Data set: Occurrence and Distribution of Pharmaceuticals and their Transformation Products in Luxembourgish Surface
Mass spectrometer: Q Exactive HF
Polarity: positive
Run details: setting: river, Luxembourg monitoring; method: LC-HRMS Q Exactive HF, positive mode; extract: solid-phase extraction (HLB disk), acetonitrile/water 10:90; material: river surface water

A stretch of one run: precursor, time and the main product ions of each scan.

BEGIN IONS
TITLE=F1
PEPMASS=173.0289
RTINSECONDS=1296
116.9664 6
130.9821 9
144.9978 12
156.9979 6
159.0135 100
173.0292 26
END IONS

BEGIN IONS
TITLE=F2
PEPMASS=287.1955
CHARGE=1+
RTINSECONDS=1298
54.9208 8
215.1260 98
216.7511 8
269.1539 13
287.1974 100
END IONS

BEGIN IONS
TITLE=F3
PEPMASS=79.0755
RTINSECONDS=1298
61.0109 34
62.0187 8
62.9901 4
63.9979 100
END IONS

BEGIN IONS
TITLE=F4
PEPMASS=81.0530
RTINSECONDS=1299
54.0423 1
63.0067 11
64.0145 2
64.9859 1
65.9938 30
79.0544 2
81.0530 100
END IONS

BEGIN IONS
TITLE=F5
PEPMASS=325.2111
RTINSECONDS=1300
57.0702 2
71.0855 1
85.1014 2
86.0966 4
91.0547 2
95.0857 2
142.9388 44
207.1728 5
233.1654 2
325.2119 100
END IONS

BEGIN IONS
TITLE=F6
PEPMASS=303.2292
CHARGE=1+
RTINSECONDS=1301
62.9820 52
81.0700 31
95.0852 32
115.9955 26
121.1016 35
125.9968 28
135.1171 32
135.9381 29
207.9983 100
259.1685 32
303.2318 90
END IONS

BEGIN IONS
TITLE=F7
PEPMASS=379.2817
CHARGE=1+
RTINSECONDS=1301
83.0856 8
90.9767 11
98.1296 9
159.0921 9
169.8714 10
178.2016 8
311.1253 10
379.2821 100
END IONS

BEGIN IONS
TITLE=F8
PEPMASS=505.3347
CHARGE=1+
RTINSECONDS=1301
135.0031 4
142.9388 1
369.1471 2
437.1351 22
447.2950 1
505.3354 100
END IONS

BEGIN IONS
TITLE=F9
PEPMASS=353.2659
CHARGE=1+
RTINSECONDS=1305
75.1010 5
90.9767 7
95.0857 7
108.9870 5
204.9825 7
211.7850 7
276.2222 5
290.7981 6
309.1111 5
353.2667 100
END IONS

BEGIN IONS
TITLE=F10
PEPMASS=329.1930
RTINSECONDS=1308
57.0701 1
113.8872 1
122.9766 1
129.0182 2
205.1552 1
215.1259 1
271.1517 1
273.3139 1
280.2220 1
297.1497 1
319.2324 1
329.1934 100
END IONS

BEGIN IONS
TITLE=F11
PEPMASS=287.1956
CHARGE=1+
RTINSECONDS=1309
50.9709 9
59.9957 8
121.0542 7
215.1255 100
287.1973 100
END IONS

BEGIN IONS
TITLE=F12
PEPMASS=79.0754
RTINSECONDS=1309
61.0109 33
62.0187 9
62.9901 4
63.9979 100
END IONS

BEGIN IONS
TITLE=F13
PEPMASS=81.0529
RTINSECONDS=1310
63.0067 11
64.0145 2
64.9859 1
65.9937 32
79.0544 2
81.0530 100
END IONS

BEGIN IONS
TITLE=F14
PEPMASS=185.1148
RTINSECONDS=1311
58.9735 4
104.8905 4
128.9947 5
129.0186 6
139.0422 9
143.0860 8
157.1023 5
170.1096 5
185.1152 100
END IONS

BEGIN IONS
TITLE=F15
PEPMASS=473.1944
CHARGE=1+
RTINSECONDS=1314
142.9389 100
337.0847 3
END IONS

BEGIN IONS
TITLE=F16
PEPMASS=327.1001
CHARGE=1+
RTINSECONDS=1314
89.0598 1
144.9347 1
255.1569 1
327.1005 100
END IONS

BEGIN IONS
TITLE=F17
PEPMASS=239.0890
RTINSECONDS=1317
52.0529 3
55.9439 3
64.0228 3
65.9740 3
66.9290 3
90.9768 3
131.9185 3
136.1603 3
140.9967 3
158.8404 3
163.2021 3
190.8854 3
191.8299 3
197.1339 4
207.0282 3
239.0897 100
END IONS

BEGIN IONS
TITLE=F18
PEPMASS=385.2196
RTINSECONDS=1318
52.9238 1
57.0186 1
62.9818 2
63.0468 1
71.9579 1
78.9031 2
80.9476 1
94.1001 1
122.9964 2
151.1235 2
207.0922 9
313.1988 5
327.1006 11
385.2200 100
END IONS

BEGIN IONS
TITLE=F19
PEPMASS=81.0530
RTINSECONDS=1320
63.0067 10
64.0145 2
64.9859 1
65.9937 28
79.0544 2
81.0530 100
END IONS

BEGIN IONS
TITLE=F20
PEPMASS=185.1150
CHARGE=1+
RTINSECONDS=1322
129.0183 3
139.0422 4
157.1018 5
185.1154 100
END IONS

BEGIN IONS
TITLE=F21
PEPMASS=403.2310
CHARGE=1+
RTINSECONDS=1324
284.2668 2
331.1734 2
331.2097 44
403.2305 100
END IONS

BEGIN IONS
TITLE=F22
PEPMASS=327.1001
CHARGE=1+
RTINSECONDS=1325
57.0702 1
89.0598 1
137.0236 1
142.9388 1
215.0706 1
255.1567 1
327.1006 100
END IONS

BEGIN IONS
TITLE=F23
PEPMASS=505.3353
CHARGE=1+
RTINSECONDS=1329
90.9770 1
135.0027 1
369.1475 2
433.2435 1
433.2770 1
437.1355 22
470.1704 1
473.3252 1
505.3358 100
END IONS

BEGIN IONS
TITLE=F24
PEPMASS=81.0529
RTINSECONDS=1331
63.0067 8
64.0145 2
64.9859 1
65.9937 25
79.0544 1
81.0530 100
END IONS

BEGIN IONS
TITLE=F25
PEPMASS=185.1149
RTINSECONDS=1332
72.9024 5
79.0719 6
128.8486 4
139.0430 6
185.1153 100
END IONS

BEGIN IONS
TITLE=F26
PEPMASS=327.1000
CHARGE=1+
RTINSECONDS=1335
57.0702 1
62.9820 1
89.0599 1
144.9349 1
255.1570 1
327.1006 100
END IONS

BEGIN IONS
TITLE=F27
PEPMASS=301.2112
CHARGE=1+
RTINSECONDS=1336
62.9820 3
151.8372 2
171.0060 2
189.0166 6
271.9045 2
301.2124 100
END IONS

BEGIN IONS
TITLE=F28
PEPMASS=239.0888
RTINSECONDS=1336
168.0650 4
225.0553 6
239.0897 100
END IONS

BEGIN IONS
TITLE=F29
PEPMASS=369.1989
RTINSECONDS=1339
90.9769 23
109.1016 4
147.1172 3
161.1330 4
301.2117 100
324.3270 3
327.0787 3
369.2040 4
END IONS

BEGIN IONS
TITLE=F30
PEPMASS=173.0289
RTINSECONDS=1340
116.9663 5
130.9822 10
144.9979 11
156.9978 5
159.0135 100
173.0292 29
END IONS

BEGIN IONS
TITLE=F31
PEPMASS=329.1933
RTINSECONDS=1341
62.0603 1
129.0183 1
271.1526 1
329.1934 100
END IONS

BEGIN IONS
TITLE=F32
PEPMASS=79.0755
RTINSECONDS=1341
61.0109 34
62.0187 8
62.9901 4
63.9979 100
END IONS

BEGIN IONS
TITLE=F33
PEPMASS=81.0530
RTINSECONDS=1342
63.0067 10
64.0145 2
65.9938 29
79.0544 2
81.0530 100
END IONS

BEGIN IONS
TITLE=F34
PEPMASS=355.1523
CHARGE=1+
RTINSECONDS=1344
57.0701 4
71.0856 2
85.1013 2
91.0576 3
95.0858 2
142.9388 50
275.1955 2
285.0098 2
355.1528 100
END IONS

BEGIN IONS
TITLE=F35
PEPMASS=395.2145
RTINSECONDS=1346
89.0599 3
90.9768 13
327.1005 100
327.2274 99
345.1107 3
END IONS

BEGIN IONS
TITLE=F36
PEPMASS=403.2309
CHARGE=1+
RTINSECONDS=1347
62.9821 2
284.2667 3
331.1732 4
331.2095 55
403.2312 100
END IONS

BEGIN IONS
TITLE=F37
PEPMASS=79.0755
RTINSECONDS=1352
61.0109 34
62.0187 8
62.9902 4
63.9979 100
END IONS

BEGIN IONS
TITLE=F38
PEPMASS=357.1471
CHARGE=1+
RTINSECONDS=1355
85.8822 1
144.9343 4
144.9426 2
200.0007 1
357.1475 100
END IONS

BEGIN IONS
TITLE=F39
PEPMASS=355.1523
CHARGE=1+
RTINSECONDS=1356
142.9388 56
275.1961 3
355.1529 100
END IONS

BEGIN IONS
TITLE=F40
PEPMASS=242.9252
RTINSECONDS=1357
62.0877 31
86.0698 28
88.0642 30
90.0295 27
106.9506 100
197.9480 24
208.9698 56
208.9794 32
214.0426 31
END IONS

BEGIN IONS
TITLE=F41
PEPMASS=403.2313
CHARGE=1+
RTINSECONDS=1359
209.1546 2
284.2676 2
331.1725 5
331.2095 47
403.2309 100
END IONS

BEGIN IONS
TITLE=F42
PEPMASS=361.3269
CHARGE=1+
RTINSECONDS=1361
53.9165 15
98.1163 17
129.0181 24
142.9386 22
229.1343 17
289.1615 22
340.6902 16
354.1623 16
361.3271 100
END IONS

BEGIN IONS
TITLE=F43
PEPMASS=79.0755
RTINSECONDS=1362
61.0109 33
62.0187 8
62.9901 3
63.9979 100
END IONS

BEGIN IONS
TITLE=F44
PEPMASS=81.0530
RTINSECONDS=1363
63.0067 9
64.0145 2
64.9860 1
65.9938 27
79.0544 2
81.0530 100
END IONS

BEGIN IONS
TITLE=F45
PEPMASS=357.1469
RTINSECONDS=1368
62.9821 2
142.9389 2
143.1787 1
144.9349 3
207.0927 2
295.3288 1
329.1607 1
357.1479 100
END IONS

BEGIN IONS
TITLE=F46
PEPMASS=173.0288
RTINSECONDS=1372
116.9663 4
130.9821 10
144.9978 11
156.9979 7
159.0134 100
173.0292 28
END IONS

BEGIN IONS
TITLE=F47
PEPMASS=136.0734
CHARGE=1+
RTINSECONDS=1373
136.0218 100
136.0619 11
136.0760 9
136.1122 16
END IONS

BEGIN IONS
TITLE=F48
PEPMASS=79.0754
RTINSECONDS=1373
61.0108 35
62.0186 9
62.9901 4
63.9979 100
END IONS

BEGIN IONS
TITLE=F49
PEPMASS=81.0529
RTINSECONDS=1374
63.0067 9
64.0145 2
64.9860 1
65.9937 25
79.0544 2
81.0530 100
END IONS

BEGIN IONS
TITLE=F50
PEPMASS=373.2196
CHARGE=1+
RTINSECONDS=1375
62.9820 1
91.0575 1
104.9929 1
128.9687 1
239.9997 1
341.1158 3
359.0288 2
373.2201 100
END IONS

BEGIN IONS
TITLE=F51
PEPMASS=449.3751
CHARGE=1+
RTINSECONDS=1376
56.8939 18
62.9820 21
78.8938 15
89.0600 16
90.9769 21
97.9665 17
150.8495 16
191.0351 15
198.8116 16
199.0105 13
302.0813 14
307.2207 19
313.0851 18
313.1748 18
314.0750 15
337.9268 15
369.2991 18
370.9005 15
381.0722 50
381.1449 20
449.3740 100
END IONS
